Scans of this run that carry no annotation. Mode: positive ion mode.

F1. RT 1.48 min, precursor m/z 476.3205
M/Z        Abund
476.321    100
441.330    2
313.285    2
133.091    4
74.098     47
73.875     2

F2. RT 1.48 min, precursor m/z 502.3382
M/Z        Abund
485.343    52
484.278    10
443.274    100
399.255    13
361.271    21
359.206    16
319.284    11
313.275    15
291.241    8
271.158    4
247.209    5
165.094    10
161.015    7
104.109    9
100.113    75
89.063     3
83.087     9
55.058     3

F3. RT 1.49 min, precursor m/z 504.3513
M/Z        Abund
504.352    100
486.299    7
445.285    9
363.289    38
102.129    91
101.108    4
100.114    3

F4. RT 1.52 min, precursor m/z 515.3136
M/Z        Abund
515.314    100
513.669    1
497.354    2
496.331    1
485.771    7
478.328    14
478.257    3
476.759    1
475.221    3
462.407    1
434.365    1
431.184    6
419.254    1
419.193    1
415.193    1
359.196    1
316.950    1
313.273    3
298.944    1
296.066    1
240.102    2
222.028    1
192.958    1
184.076    1
162.949    3
125.004    1
104.109    11
86.097     1

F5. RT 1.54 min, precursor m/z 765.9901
M/Z        Abund
765.982    19
519.322    5
518.321    100
459.247    27

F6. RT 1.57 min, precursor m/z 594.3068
M/Z        Abund
594.307    100
559.469    1
535.268    1
534.282    10
518.307    1
482.735    1
478.261    7
475.216    4
433.199    1
431.186    5
419.189    5
295.203    1
184.073    4
162.947    3
104.107    4

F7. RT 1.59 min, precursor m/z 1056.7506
M/Z        Abund
1056.743   53
518.321    100
459.249    6

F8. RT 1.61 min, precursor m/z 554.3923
M/Z        Abund
554.393    12
496.339    100
478.328    8
184.073    13

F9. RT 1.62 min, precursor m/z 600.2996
M/Z        Abund
583.446    10
583.420    3
540.304    11
518.323    100
459.248    44
437.201    28
415.247    7
104.107    6

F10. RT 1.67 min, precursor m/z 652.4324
M/Z        Abund
652.424    100
635.484    5
635.380    3
634.391    6
616.287    3
594.377    69
592.358    5
592.242    15
544.333    5
497.338    3
496.343    4
184.073    29
59.064     3

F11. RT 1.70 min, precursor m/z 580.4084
M/Z        Abund
580.407    18
522.355    100
504.345    6
184.074    12

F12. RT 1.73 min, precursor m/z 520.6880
M/Z        Abund
518.324    7
504.339    7
503.406    12
503.293    7
503.256    10
503.240    17
503.222    11
502.401    71
502.329    43
484.385    29
466.378    8
461.259    32
460.253    10
292.241    7
249.118    6
239.177    5
184.074    100
125.002    8
119.055    5
105.073    9
104.109    29
100.116    3
86.097     15

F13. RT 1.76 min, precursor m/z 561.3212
M/Z        Abund
561.315    100
505.267    1
502.240    15
501.239    2
501.187    1
105.111    1
104.107    3

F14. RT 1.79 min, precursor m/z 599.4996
M/Z        Abund
599.495    63
319.194    100
59.063     8

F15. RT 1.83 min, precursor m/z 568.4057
M/Z        Abund
568.410    15
510.356    100
492.345    6
184.073    14

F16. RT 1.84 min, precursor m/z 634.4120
M/Z        Abund
634.408    100
617.431    1
617.182    8
616.442    2
574.339    1
574.256    1
574.158    1
572.200    1
572.173    2
561.137    2
558.160    1
556.143    1
554.467    11
549.314    2
537.444    2
537.420    1
533.340    3
532.336    1
518.309    1
499.173    1
499.156    1
354.229    1
327.194    1
319.194    1
184.072    17
125.001    1
86.099     1

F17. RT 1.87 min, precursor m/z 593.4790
M/Z        Abund
593.474    100
576.469    6
575.466    48
558.465    14
557.457    29
540.441    4
539.448    4
535.353    4
533.337    18
533.236    2
532.326    2
521.432    5
510.353    13
474.266    3
463.341    2
462.374    2
461.367    6
445.364    2
435.352    3
425.345    3
403.359    6
401.358    3
389.337    5
280.234    3
279.232    6
278.217    3
277.215    4
184.068    3

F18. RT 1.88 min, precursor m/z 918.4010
M/Z        Abund
918.398    100
656.166    4
638.159    74
594.170    11
521.140    5

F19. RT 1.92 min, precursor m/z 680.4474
M/Z        Abund
680.445    100
663.474    3
650.266    4
622.433    2
622.404    18
621.417    6
620.344    3
620.278    2
620.201    5
591.163    2
540.822    6
540.319    59
534.334    3
532.333    6
497.328    2
262.081    5
184.073    23
104.109    6

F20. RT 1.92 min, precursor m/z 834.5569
M/Z        Abund
834.554    100
554.322    6
532.337    55
504.340    3
473.262    10
451.216    12

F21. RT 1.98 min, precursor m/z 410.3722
M/Z        Abund
410.373    100
393.333    8
393.267    9
392.315    10
375.321    11
374.308    13
322.245    22
307.225    15
304.238    23
294.225    19
280.204    8
252.177    15
219.140    10
202.144    14
192.111    13
191.105    13
179.104    8
177.096    9
166.098    10
165.091    12
163.079    18
151.071    14
149.024    14
127.085    9
85.101     9
71.088     13
59.063     43
57.073     11

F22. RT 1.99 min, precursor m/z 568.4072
M/Z        Abund
568.409    15
510.356    100
492.344    7
184.073    11

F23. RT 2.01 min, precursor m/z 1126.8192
M/Z        Abund
1126.816   92
534.346    5
533.339    9
532.338    100
473.265    5

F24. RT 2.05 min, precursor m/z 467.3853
M/Z        Abund
467.385    100
450.365    19
449.361    3
432.356    27
431.354    2
414.346    20
413.340    1
404.361    33
403.352    2
396.336    3
390.344    4
386.354    2
334.281    1
320.268    1
280.237    5
279.232    3
59.063     25

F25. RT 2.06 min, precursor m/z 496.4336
M/Z        Abund
479.392    6
478.327    35
443.345    4
419.272    5
414.274    6
313.281    4
283.177    6
184.073    100
166.061    3
125.001    7
104.108    21
88.113     18
86.097     4

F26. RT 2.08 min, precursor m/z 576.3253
M/Z        Abund
576.331    100
559.378    1
558.459    4
531.272    34
462.353    1
411.177    5
397.204    8
263.128    4
133.065    3
119.085    13
88.113     3

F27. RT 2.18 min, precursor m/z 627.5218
M/Z        Abund
627.529    100
610.475    11
610.439    2
609.493    2
609.456    4
609.358    3
592.468    13
591.403    8
586.295    5
574.459    6
569.415    6
567.417    4
567.388    8
567.295    4
564.369    3
546.339    2
526.379    3
525.370    2
507.344    2
507.266    3
436.345    2
349.069    3
348.223    4
347.211    2
313.170    2
310.174    2
293.209    3
59.064     12

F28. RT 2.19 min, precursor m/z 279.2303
M/Z        Abund
279.228    27
219.091    15
219.053    22
219.019    3
205.087    9
201.048    46
173.051    4
159.034    64
158.998    43
149.024    84
121.030    5
98.977     100

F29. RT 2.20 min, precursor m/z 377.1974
M/Z        Abund
377.197    100
336.219    1
335.180    2
317.185    14
317.029    3
295.196    17
294.238    1
294.211    1
292.203    1
256.963    24
214.959    2
98.924     1

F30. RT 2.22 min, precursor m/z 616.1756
M/Z        Abund
616.176    100
614.230    1
557.162    11
498.153    2

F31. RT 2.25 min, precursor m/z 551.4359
M/Z        Abund
551.438    100
533.423    3
313.201    3
295.196    97
185.080    5
184.073    12
59.064     7

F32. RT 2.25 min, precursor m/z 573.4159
M/Z        Abund
573.419    100
555.441    7
554.345    5
537.422    2
514.291    5
513.332    10
513.255    2
513.199    1
506.321    1
453.184    21
411.186    1
368.329    1
317.252    1
317.187    6
279.230    3
265.220    1
184.072    1
159.120    1

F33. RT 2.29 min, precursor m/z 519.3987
M/Z        Abund
519.406    100
502.413    5
501.393    21
501.316    1
484.386    2
483.401    7
465.376    1
460.291    3
460.271    2
460.256    1
459.210    3
459.192    3
447.359    1
401.301    2
399.205    3
347.292    3
309.208    2
303.237    12
301.210    3
295.190    7
245.183    5
239.159    8
237.143    2
229.156    3
195.104    1
146.985    1
146.110    1
145.104    4

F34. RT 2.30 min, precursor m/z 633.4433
M/Z        Abund
633.450    100
616.527    2
616.183    7
573.406    1
571.194    3
571.179    3
557.156    1
548.366    5
542.119    1
498.144    3
489.282    3
467.238    1
453.210    1
453.201    2
355.214    3
282.251    1
184.077    2

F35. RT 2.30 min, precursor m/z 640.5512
M/Z        Abund
640.552    100
622.460    1
605.520    1
595.492    15
580.333    1
580.306    1
580.273    3
577.480    16
577.431    1
559.477    8
559.453    4
546.345    1
541.458    2
524.367    7
447.361    1
435.355    2
435.336    3
429.377    2
405.379    3
403.358    1
391.364    4
315.258    2
297.239    2
281.250    4
279.232    7
263.237    1
211.132    1
125.134    1

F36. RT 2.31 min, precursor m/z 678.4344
M/Z        Abund
678.438    38
660.435    6
618.182    100
617.182    17
616.197    4
558.186    6
546.355    4
184.074    31

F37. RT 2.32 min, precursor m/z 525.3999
M/Z        Abund
523.708    4
507.365    69
448.294    3
342.310    8
185.077    34
184.073    100
125.000    7
105.111    6
104.108    23
86.098     4

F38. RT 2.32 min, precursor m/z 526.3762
M/Z        Abund
526.377    100
524.704    1
508.367    10
343.310    1
186.078    4
185.077    6
184.074    12
125.001    1
105.111    1
104.109    3
86.098     1

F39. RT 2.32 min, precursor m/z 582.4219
M/Z        Abund
582.424    13
524.372    100
506.362    7
184.074    10

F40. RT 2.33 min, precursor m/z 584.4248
M/Z        Abund
567.449    3
554.335    9
526.376    100
525.375    16
508.370    5
371.228    3
184.074    8

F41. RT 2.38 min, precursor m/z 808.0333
M/Z        Abund
808.034    21
547.359    4
546.353    100
487.279    23

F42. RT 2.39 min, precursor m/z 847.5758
M/Z        Abund
847.572    100
829.538    4
816.529    1
763.460    5
706.454    2
625.320    2
565.329    2
547.358    4
546.353    36
524.361    1
487.280    8
184.074    2
104.108    3

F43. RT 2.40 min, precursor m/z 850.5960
M/Z        Abund
850.590    100
791.444    2
568.338    6
546.354    60
487.280    14
465.235    16

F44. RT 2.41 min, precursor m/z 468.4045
M/Z        Abund
468.399    77
451.377    45
451.340    4
433.367    100
415.357    86
408.226    3
405.372    55
397.348    19
391.363    6
391.352    4
389.345    4
379.345    4
369.352    7
322.214    3
321.278    5
317.281    3
307.250    5
307.228    5
299.266    5
283.176    25
263.232    4
175.149    4
133.085    7
95.086     4
89.062     4

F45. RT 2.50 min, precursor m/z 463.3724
M/Z        Abund
463.375    100
445.366    5
428.310    6
427.353    18
403.217    61
286.241    3
285.234    3
165.116    2
165.089    6

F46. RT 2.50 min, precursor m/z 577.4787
M/Z        Abund
577.481    100
559.467    27
559.418    1
541.464    3
539.373    1
523.458    5
517.286    1
463.375    2
449.367    2
435.346    5
429.372    2
429.356    1
421.369    1
419.361    3
417.349    1
405.371    4
391.362    2
375.355    3
335.295    1
321.199    3
279.229    1
245.221    2
185.119    3
135.121    1
121.099    2
97.105     1
81.073     1
59.065     2

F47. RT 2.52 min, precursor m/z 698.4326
M/Z        Abund
698.438    100
662.450    2
656.175    4
656.146    3
639.371    23
638.417    5
638.316    20
638.281    3
638.158    70
637.312    3
635.415    5
594.172    12
582.247    3
582.228    4
546.348    3
521.137    10
515.378    15
515.354    9
498.150    5

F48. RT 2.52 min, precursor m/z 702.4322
M/Z        Abund
702.438    100
685.396    1
661.287    2
643.357    16
642.426    1
642.295    1
640.479    1
640.462    1
639.467    2
639.444    3
617.486    3
519.364    13
359.215    1
184.074    7

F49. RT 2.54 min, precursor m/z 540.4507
M/Z        Abund
540.447    99
523.437    76
505.419    100
487.405    32
480.207    22
480.176    10
479.196    6
469.414    25
467.263    7
459.411    7
423.364    5
389.336    8
363.318    7
327.213    7
325.287    3
293.247    3
285.270    3
263.202    4
261.262    4
251.186    4
247.241    3
241.190    4
223.163    4
219.215    9
135.115    7
133.084    4
113.060    7
89.060     4

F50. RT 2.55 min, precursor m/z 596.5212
M/Z        Abund
579.498    19
579.470    14
578.490    54
561.482    100
561.443    5
560.466    31
547.357    6
543.479    41
533.458    6
525.482    7
525.461    19
449.370    5
417.376    6
403.358    3
392.359    7
391.358    5
280.237    5
279.230    11
265.212    3
217.182    4
88.112     4

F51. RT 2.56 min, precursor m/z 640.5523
M/Z        Abund
640.548    100
622.457    1
622.425    1
605.527    1
595.512    1
595.494    4
587.485    1
577.484    13
559.478    6
541.457    1
520.296    2
463.373    1
435.366    1
435.338    2
421.374    2
417.376    1
391.354    2
375.345    1
361.230    1
326.314    1
317.265    2
315.254    3
297.248    2
293.260    1
279.232    10
184.076    1
151.109    1
81.073     1

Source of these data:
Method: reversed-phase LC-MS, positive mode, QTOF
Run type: pooled QC
Study: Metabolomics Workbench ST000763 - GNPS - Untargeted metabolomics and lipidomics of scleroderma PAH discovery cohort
